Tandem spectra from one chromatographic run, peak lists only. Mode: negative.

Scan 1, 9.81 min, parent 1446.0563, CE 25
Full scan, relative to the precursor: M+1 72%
trace (≤ 4 %)	140.0114,863.3104
minor (4–15 %)	255.2340
major (15–50 %)	281.2496,688.4961,714.5057
dominant (> 50 %)	253.2182

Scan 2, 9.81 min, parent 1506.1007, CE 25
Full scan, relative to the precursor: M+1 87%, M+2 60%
trace (≤ 4 %)	140.0121,196.0380,329.2473,392.2936,450.2691,478.2964,688.5099,692.8536
minor (4–15 %)	255.2334,303.2345,304.2379
major (15–50 %)	714.5113
dominant (> 50 %)	253.2180,281.2496

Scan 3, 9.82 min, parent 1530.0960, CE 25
trace (≤ 4 %)	94.2239,111.1971,114.5601,140.0117,196.0377,204.2379,304.2377,419.1722,478.2977,494.4796,549.4305,714.5110
minor (4–15 %)	253.2182,259.2447,329.2510,452.2840,764.5295
major (15–50 %)	255.2337,281.2500,738.5090
dominant (> 50 %)	303.2337

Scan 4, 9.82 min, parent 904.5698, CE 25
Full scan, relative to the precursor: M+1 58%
minor (4–15 %)	98.9972,158.9630,182.8568,253.2179,301.9461,329.2508,355.2652,826.9252
major (15–50 %)	844.5920
dominant (> 50 %)	112.9849,281.2492

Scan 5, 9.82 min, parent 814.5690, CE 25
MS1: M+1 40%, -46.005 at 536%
minor (4–15 %)	204.2488,281.2501,348.3347,504.3156,540.1127,565.7259,615.9393,727.5308,746.5226
major (15–50 %)	255.2343,283.2458,754.5457
dominant (> 50 %)	291.2342,307.2652,327.2338

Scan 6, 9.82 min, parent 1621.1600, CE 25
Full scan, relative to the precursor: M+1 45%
major (15–50 %)	85.9913,88.4721,89.1616,89.7681,110.1631,145.8678,146.6618,192.7711,282.2548,283.2424,291.8587,356.2368,776.5693,777.5635,803.5875,888.5773
dominant (> 50 %)	279.2343,281.2499,327.2345,768.5562,769.5636

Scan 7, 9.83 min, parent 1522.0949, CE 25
trace (≤ 4 %)	152.4613,196.0375,318.0885,322.5067,452.2738,624.0070,765.5270
minor (4–15 %)	140.0111,241.2177,259.2432,279.2334,329.2490,478.2983,704.5244,714.5110,742.5408
major (15–50 %)	253.2179,255.2337,281.2493,738.5107,764.5262
dominant (> 50 %)	303.2339

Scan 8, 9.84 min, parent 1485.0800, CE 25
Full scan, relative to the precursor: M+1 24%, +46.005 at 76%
minor (4–15 %)	140.0123,241.2184,253.2185,256.2377,282.2529,303.2701,329.2508,508.7900,827.4920
major (15–50 %)	255.2345,281.2497,304.2380,764.5205,765.5340
dominant (> 50 %)	303.2339

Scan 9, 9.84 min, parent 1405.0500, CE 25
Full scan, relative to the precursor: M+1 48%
trace (≤ 4 %)	256.2423,371.7444,597.3796
minor (4–15 %)	253.2470,255.2350,282.2528,688.4897,689.5057
major (15–50 %)	254.2216,281.2495,714.5141,715.5085
dominant (> 50 %)	253.2180

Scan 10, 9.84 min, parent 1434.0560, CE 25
trace (≤ 4 %)	254.2216,328.4063,688.4974,735.0175,1352.8187
minor (4–15 %)	281.2828,478.2922
major (15–50 %)	714.5100
dominant (> 50 %)	253.2181,281.2493

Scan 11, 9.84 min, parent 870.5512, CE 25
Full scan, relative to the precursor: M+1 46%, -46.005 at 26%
minor (4–15 %)	180.9609,307.9559,454.3234
dominant (> 50 %)	112.9849

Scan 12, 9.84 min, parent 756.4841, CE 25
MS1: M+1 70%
minor (4–15 %)	90.0043,241.2200,267.2350,281.2475,295.2697,402.0382,452.2783
major (15–50 %)	255.2345,688.5005
dominant (> 50 %)	253.2178

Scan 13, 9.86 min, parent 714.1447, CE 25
trace (≤ 4 %)	140.0112,196.0389,450.2644,478.2943
dominant (> 50 %)	253.2180,281.2496

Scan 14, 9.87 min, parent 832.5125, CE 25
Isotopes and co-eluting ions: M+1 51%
trace (≤ 4 %)	140.0114,196.0383,280.2372,282.2532,301.9542,772.5843
minor (4–15 %)	112.9849,259.2453,329.2513,478.2943
major (15–50 %)	281.2495,764.5272
dominant (> 50 %)	303.2339

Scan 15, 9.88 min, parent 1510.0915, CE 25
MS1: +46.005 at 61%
trace (≤ 4 %)	78.9585,196.0384,253.2188,254.6712,281.2828,282.2546,301.9062,704.5248,730.5430,895.2339,1309.2928
minor (4–15 %)	140.0111,241.2181,255.2339,259.2439,329.2500,478.2951
major (15–50 %)	281.2495,764.5271
dominant (> 50 %)	303.2341

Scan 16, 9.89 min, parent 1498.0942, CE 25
trace (≤ 4 %)	78.9584,102.1154,255.2315,279.2324,309.0784,360.0051,389.1352,451.9237,460.0142,478.2979,652.7507
minor (4–15 %)	140.0118,281.2827,301.8979,303.2345,304.2360
dominant (> 50 %)	253.2180,281.2494,714.5109

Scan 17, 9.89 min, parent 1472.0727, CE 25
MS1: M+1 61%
trace (≤ 4 %)	78.9582,93.0055,128.1549,441.7847,1143.4567
minor (4–15 %)	140.0114,255.2338,688.4969
major (15–50 %)	281.2488,714.5112
dominant (> 50 %)	253.2180

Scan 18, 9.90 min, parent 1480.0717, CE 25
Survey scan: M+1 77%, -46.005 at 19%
trace (≤ 4 %)	78.9581,196.0377,205.1961,241.2190,279.2348,329.2497,688.4904,700.5331,704.5225
minor (4–15 %)	140.0115,255.2326,259.2445,478.2965
major (15–50 %)	714.5148,764.5258
dominant (> 50 %)	253.2179,281.2495,303.2340

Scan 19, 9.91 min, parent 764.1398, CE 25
trace (≤ 4 %)	140.0113,196.0387,329.2497,704.5309
minor (4–15 %)	241.2176,255.2345,259.2435,478.2951
major (15–50 %)	281.2496
dominant (> 50 %)	303.2339

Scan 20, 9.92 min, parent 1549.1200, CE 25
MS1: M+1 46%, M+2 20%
minor (4–15 %)	78.9587,254.2225,259.2458,303.2736,329.2485,478.3003,1141.0559,1410.9813
major (15–50 %)	253.2184,255.2340,267.2338,279.2347,282.2527,304.2378,730.5431,731.5491,742.5419,743.5471,764.5270,765.5279
dominant (> 50 %)	281.2492,303.2340

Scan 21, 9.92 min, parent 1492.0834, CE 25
trace (≤ 4 %)	78.9580,140.0115,196.0387,253.2190,747.5157,955.7297
minor (4–15 %)	229.1971,418.2751
major (15–50 %)	283.2443,436.2845
dominant (> 50 %)	327.2344,746.5172

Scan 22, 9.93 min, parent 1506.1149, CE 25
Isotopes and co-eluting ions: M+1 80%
trace (≤ 4 %)	83.9187,105.1134,436.2806,893.7410
minor (4–15 %)	241.2176,279.2327,283.2434,327.2341,328.2395,329.2501,464.3136,714.5134,746.5229,747.5146,760.5475,790.5438
major (15–50 %)	255.2331,267.2340,281.2496
dominant (> 50 %)	253.2179,700.5293,730.5427

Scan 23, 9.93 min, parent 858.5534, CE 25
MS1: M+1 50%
trace (≤ 4 %)	102.9893,121.0241,130.9399,153.8256,260.2324,359.0883,444.4562,515.1017,790.5309,829.0229
minor (4–15 %)	281.2487,329.2508
dominant (> 50 %)	112.9849

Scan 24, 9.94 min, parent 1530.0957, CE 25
trace (≤ 4 %)	95.4204,259.2435,418.8994,478.8396,747.5236,1023.6840,1062.2197,1090.7396,1121.2938,1207.6733
minor (4–15 %)	78.9583,196.0385,229.1967,418.2750,478.2950
major (15–50 %)	281.2498,283.2443,436.2844,764.5277
dominant (> 50 %)	303.2338,327.2343,746.5154

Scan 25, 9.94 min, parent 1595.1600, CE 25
minor (4–15 %)	97.0124,114.7685,276.2080
major (15–50 %)	112.9860,120.2371,129.2704,255.2321,279.2340,281.2503,287.5798,301.8954,304.2389,305.2139,306.2544,736.9072,751.5505,768.5549,769.5645
dominant (> 50 %)	303.2346,305.2463,750.5493

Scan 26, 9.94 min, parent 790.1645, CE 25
trace (≤ 4 %)	224.0708,269.2508,466.2984
minor (4–15 %)	168.0429,253.2184,329.2497,480.3152
major (15–50 %)	241.2178,255.2337
dominant (> 50 %)	267.2339,281.2496,730.5426

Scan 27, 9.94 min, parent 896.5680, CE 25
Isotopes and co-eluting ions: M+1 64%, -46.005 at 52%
minor (4–15 %)	91.1049,200.2398,457.1048
dominant (> 50 %)	112.9849

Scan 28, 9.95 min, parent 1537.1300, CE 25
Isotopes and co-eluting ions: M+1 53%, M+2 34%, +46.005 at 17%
trace (≤ 4 %)	75.6009,253.2184,330.2525,746.5193,976.7136
minor (4–15 %)	168.0419,242.2211,256.2372,281.2823,327.2337,480.3086,790.5507,791.5528
major (15–50 %)	241.2182,255.2337,268.2376,282.2526,329.2503
dominant (> 50 %)	267.2339,281.2492,730.5430,731.5460

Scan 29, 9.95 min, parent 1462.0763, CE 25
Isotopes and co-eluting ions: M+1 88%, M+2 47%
trace (≤ 4 %)	196.0380,282.2533,716.5214,747.5213
minor (4–15 %)	78.9580,140.0111,229.1972,254.2209,255.2342,280.2374,418.2762,715.5067
major (15–50 %)	253.2180,279.2337,281.2495,283.2444,436.2852,714.5092
dominant (> 50 %)	327.2343,746.5162

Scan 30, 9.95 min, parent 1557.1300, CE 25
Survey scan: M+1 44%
minor (4–15 %)	259.2445,282.2542,301.9465,329.2505,436.2838,464.3172,465.3201,746.5144,747.5272,791.5550
major (15–50 %)	241.2180,255.2352,268.2372,281.2498,304.2365,327.2341,730.5417,731.5446,750.5463,751.5493
dominant (> 50 %)	267.2339,303.2339

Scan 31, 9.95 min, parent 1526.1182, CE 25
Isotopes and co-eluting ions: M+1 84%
minor (4–15 %)	88.5574,107.0284,135.0171,169.7655,360.3291,728.3058
major (15–50 %)	100.4443,301.9006,464.3193
dominant (> 50 %)	253.2189,303.2340,700.5283,750.5406

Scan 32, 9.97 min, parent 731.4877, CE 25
trace (≤ 4 %)	269.2499,480.3123,481.3160
minor (4–15 %)	168.0429,224.0699,242.2214,253.2180,254.2216
major (15–50 %)	241.2180,255.2338,256.2372,281.2496,282.2530
dominant (> 50 %)	267.2340,268.2373

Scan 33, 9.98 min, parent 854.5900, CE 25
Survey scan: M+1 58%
trace (≤ 4 %)	168.0430,307.2649
minor (4–15 %)	279.2339,506.3283
major (15–50 %)	281.2495,794.5735
dominant (> 50 %)	305.2497

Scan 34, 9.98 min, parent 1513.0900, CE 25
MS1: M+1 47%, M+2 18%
trace (≤ 4 %)	196.0362,747.6636,760.2070,763.7591,1198.8859
minor (4–15 %)	78.9582,140.0115,229.1972,281.2499,284.2466,304.2376,418.2752,437.2902,764.5267,765.5281
major (15–50 %)	283.2442,303.2342,328.2381,436.2839,746.5173
dominant (> 50 %)	327.2343,747.5189

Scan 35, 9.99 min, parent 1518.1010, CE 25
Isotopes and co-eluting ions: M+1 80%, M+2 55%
trace (≤ 4 %)	159.2495,284.2466,1188.6096
minor (4–15 %)	78.9581,229.1967,328.2382,418.2740,462.3007,747.5164
major (15–50 %)	283.2444,436.2855,746.5162,772.5305
dominant (> 50 %)	327.2339

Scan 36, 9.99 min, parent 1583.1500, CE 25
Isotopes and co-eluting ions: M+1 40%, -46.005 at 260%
minor (4–15 %)	115.5042,123.5564,143.6845,202.1872,227.4462,464.3203
major (15–50 %)	241.2180,255.2336,268.2367,281.2491,282.2534,304.2373,317.9311,327.2367,330.2520,731.5443
dominant (> 50 %)	267.2349,303.2339,329.2514,730.5422,776.5647,777.5640

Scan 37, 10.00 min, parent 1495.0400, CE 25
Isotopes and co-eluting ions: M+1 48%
trace (≤ 4 %)	196.0384,329.2411,419.2789,749.5248
minor (4–15 %)	78.9582,140.0117,229.1967,418.2749,437.2881,748.5233
major (15–50 %)	283.2443,284.2473,328.2377,436.2849,746.5162
dominant (> 50 %)	327.2343,747.5195

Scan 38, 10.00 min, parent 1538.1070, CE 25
trace (≤ 4 %)	78.9583,140.0114,177.1658,196.0385,241.2187,282.2534,329.2495,747.5186
minor (4–15 %)	229.1971,255.2345,268.2383,281.2505,418.2743,730.5411,731.5469,732.5492,772.5298
major (15–50 %)	267.2339,283.2441,436.2858
dominant (> 50 %)	327.2344,746.5167

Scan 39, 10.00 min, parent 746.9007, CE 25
trace (≤ 4 %)	78.9581,177.1646,191.1807,196.0385,213.8074,239.2392
minor (4–15 %)	140.0113,229.1962,284.2477,418.2743,437.2862
major (15–50 %)	283.2443,328.2373,436.2847
dominant (> 50 %)	327.2342

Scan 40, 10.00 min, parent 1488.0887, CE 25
trace (≤ 4 %)	78.9584,229.1965,309.6673,418.2774,433.5221
minor (4–15 %)	140.0114,253.2188,255.2351,280.2383,301.9022,740.5275,741.5217,746.6533,772.5361
major (15–50 %)	281.2499,283.2444,436.2835
dominant (> 50 %)	279.2336,327.2343,746.5153

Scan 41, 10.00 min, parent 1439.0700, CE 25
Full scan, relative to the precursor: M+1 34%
minor (4–15 %)	87.0080,87.9812,126.0568,290.0891,465.1348,519.3572,902.5554
major (15–50 %)	283.2437,284.2485,328.2375,436.2856,747.5154
dominant (> 50 %)	327.2333,746.5184

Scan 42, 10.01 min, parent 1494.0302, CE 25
trace (≤ 4 %)	78.9581,140.0115,196.0380,329.2407,437.2879
minor (4–15 %)	229.1968,284.2471,328.2376,418.2742,747.5194,748.5220
major (15–50 %)	283.2442,436.2849
dominant (> 50 %)	327.2343,746.5165

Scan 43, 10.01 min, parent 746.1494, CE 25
trace (≤ 4 %)	140.0118,196.0377,249.1861
minor (4–15 %)	229.1965,418.2751
major (15–50 %)	283.2442,436.2848
dominant (> 50 %)	327.2343

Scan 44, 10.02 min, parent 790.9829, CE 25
trace (≤ 4 %)	224.0700,256.2372,269.2495,282.2533
minor (4–15 %)	168.0431,241.2180,253.2172,268.2370,480.3105
major (15–50 %)	255.2337,281.2494,730.5424,731.5449
dominant (> 50 %)	267.2339

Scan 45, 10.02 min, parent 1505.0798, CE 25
minor (4–15 %)	78.9575,128.3809,284.2472,418.2778
major (15–50 %)	253.2186,283.2430,301.9511,328.2395,436.2855
dominant (> 50 %)	327.2338,746.5186,747.5156

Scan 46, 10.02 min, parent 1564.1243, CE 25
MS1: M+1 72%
minor (4–15 %)	118.6945,219.0033,221.8092,229.1980,253.2191,268.2379,282.2540,436.2860,730.5469,731.5549,732.5577,756.5540,1168.3728,1281.4567
major (15–50 %)	267.2339,281.2490,283.2442,462.3009,746.5174,757.5627,772.5347
dominant (> 50 %)	327.2342

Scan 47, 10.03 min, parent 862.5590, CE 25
trace (≤ 4 %)	78.9580,241.0127,279.2334,437.2682,492.3473
minor (4–15 %)	152.9957,283.2701,285.2599,327.2344,419.2586,472.3232,490.3315,775.5367,862.5599
major (15–50 %)	802.5788
dominant (> 50 %)	329.2499

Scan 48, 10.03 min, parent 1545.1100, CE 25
minor (4–15 %)	78.9582,84.5030,117.0912,131.0859,214.6158,221.5778,236.4762,253.2179,284.2492,444.2922,463.3054,1073.9109
major (15–50 %)	283.2441,328.2373,462.3004
dominant (> 50 %)	327.2342,772.5320,773.5325

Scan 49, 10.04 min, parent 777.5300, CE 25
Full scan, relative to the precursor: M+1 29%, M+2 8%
minor (4–15 %)	78.9581,140.0114,255.2337,256.2359,259.2435,464.3167,466.2970,490.3323,491.3356
major (15–50 %)	253.2180,254.2214,270.2530,283.2427,284.2465,330.2535,717.5300
dominant (> 50 %)	269.2495,303.2341,304.2375,327.2342,328.2378,329.2499

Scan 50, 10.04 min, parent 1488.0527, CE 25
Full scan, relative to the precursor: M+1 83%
trace (≤ 4 %)	78.9580,282.2529,994.3533
minor (4–15 %)	140.0112,196.0383,229.1958,253.2182,255.2323,280.2375,327.1900,418.2733,462.3004,714.5109,741.5281
major (15–50 %)	281.2501,283.2440,436.2853,740.5262,746.5151,772.5339
dominant (> 50 %)	279.2339,327.2341

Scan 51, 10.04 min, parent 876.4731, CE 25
minor (4–15 %)	206.1539,411.2597
major (15–50 %)	78.9580,152.9962,164.9270,223.0009,223.9650,255.2341,281.2491,307.2688,322.2841,327.2367,457.1948
dominant (> 50 %)	241.0121,520.2357

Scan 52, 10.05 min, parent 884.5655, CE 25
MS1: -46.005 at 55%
minor (4–15 %)	105.5839,146.8686,163.4242,303.2350
dominant (> 50 %)	112.9849

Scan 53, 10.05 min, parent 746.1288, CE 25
trace (≤ 4 %)	140.0112,177.1647,196.0382,249.1859
minor (4–15 %)	229.1965,418.2730
major (15–50 %)	283.2440,436.2847
dominant (> 50 %)	327.2343

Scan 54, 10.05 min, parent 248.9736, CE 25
trace (≤ 4 %)	215.9440
dominant (> 50 %)	248.9740

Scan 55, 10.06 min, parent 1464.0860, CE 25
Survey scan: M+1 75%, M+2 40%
trace (≤ 4 %)	78.9579,136.1379,180.0346,196.0387,437.2886,459.2904,938.0603
minor (4–15 %)	229.1972,279.2326,284.2474,328.2376,418.2740,747.5181,748.5173,772.5272
major (15–50 %)	283.2442,436.2850
dominant (> 50 %)	327.2343,746.5157

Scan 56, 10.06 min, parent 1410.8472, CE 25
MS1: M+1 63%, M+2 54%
major (15–50 %)	87.0081,241.1853,698.0364,781.3304,790.2450,825.4172,1204.2379,1410.8639
dominant (> 50 %)	290.0895

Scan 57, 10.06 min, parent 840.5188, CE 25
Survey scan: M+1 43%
trace (≤ 4 %)	78.9579,108.0696,140.0107,155.8066,163.1849,168.0430,196.0368,224.0706,229.1964,281.2475,304.2378,305.2430
minor (4–15 %)	259.2439,444.2899,494.3278
major (15–50 %)	269.2498,283.2441,462.3011,772.5337,780.5619
dominant (> 50 %)	303.2340,327.2345

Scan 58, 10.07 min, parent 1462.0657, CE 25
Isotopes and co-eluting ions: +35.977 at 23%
minor (4–15 %)	159.0463,229.1963,253.2185,255.2344,281.2490,418.2739,714.5150,1368.1309
major (15–50 %)	279.2341,283.2446,436.2849
dominant (> 50 %)	327.2343,746.5168

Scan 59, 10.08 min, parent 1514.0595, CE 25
trace (≤ 4 %)	387.4229,444.2914
minor (4–15 %)	78.9579,140.0118,229.1976,282.2538,301.9044,328.2374,384.7359,423.4242,497.4262,742.5313,746.5139
major (15–50 %)	280.2368,283.2429,462.3020,740.5251,741.5261
dominant (> 50 %)	279.2342,281.2491,327.2343,772.5336

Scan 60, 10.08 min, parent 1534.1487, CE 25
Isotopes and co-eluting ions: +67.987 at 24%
trace (≤ 4 %)	182.0188
minor (4–15 %)	146.6665,183.2695,198.6393,227.2022,254.2226,280.2361,281.2823,282.2543,327.2359,658.9309,740.5281,741.5383,757.2661,757.5673,918.4557
major (15–50 %)	279.2347
dominant (> 50 %)	253.2181,267.2341,281.2495,702.5485,756.5588

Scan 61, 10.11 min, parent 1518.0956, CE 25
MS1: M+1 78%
trace (≤ 4 %)	108.8323,326.4294,329.9901,346.8545
minor (4–15 %)	78.9580,140.0118,229.1975,249.1841,291.5197,299.3694,328.2378,444.2880,462.3039,755.1613,773.5380,774.5535,1085.1462
major (15–50 %)	283.2442,436.2843,746.5176,772.5308
dominant (> 50 %)	327.2342

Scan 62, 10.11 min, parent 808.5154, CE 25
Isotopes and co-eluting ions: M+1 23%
trace (≤ 4 %)	184.0765
minor (4–15 %)	253.2186,478.2932,702.5461
major (15–50 %)	740.5269
dominant (> 50 %)	279.2340,281.2498

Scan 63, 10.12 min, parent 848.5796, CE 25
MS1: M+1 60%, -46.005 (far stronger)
minor (4–15 %)	204.2418,224.0703,232.9978,253.0268,297.2796,360.8500
major (15–50 %)	283.2422,478.3322
dominant (> 50 %)	327.2344,788.5652

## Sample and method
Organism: Homo sapiens
Acquired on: ABI Sciex 6600 TripleTOF
Study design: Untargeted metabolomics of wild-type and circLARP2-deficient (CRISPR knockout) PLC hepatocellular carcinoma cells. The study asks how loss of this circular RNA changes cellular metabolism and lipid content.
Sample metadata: genotype: wild type; material: Cultured cells; strain: PLC/PRF/5 (PLC) hepatocellular carcinoma cell line; chromatography: HILIC; ACQUITY UPLC BEH Amide (100 x 2.1mm,1.7um)
Data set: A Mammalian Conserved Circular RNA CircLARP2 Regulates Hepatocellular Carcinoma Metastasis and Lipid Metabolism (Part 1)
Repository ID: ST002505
